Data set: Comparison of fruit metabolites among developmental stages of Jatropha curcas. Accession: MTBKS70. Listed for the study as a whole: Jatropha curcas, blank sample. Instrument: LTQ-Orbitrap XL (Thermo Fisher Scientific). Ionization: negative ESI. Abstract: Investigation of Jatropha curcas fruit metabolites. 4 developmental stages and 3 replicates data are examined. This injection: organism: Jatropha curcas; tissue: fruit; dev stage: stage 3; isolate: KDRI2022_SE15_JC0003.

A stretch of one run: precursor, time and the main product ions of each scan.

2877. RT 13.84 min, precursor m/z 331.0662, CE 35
- above 40% of base peak: 270.9975
- 10-40%: 241.0577
- below 10%: 169.0730

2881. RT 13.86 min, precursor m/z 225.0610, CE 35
- above 40% of base peak: 178.9256

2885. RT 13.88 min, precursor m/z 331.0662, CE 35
- above 40% of base peak: 241.0482, 271.0065
- 10-40%: 169.0069
- below 10%: 211.0414, 313.0963

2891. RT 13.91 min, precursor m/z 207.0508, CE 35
- above 40% of base peak: 160.9793
- 10-40%: 74.0683, 173.1015
- below 10%: 162.9507, 189.1261

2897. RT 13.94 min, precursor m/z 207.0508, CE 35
- above 40% of base peak: 160.9703
- 10-40%: 173.1145
- below 10%: 74.0057, 163.1146

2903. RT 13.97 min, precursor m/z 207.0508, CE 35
- above 40% of base peak: 161.0137
- 10-40%: 173.1140
- below 10%: 74.0264, 163.0970

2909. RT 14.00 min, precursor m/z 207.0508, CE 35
- above 40% of base peak: 161.0101
- 10-40%: 173.1179
- below 10%: 74.0674, 162.9594

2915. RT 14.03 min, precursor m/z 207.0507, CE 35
- above 40% of base peak: 160.9701
- 10-40%: 173.1239
- below 10%: 74.0963, 163.0570

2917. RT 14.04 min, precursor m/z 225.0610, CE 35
- above 40% of base peak: 179.0451

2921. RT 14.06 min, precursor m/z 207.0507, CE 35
- above 40% of base peak: 161.0751
- 10-40%: 173.1533
- below 10%: 163.0198

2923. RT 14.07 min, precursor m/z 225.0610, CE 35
- above 40% of base peak: 178.9822

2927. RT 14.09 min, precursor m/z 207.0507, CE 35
- above 40% of base peak: 161.0627
- 10-40%: 173.1454
- below 10%: 74.0834, 163.1192
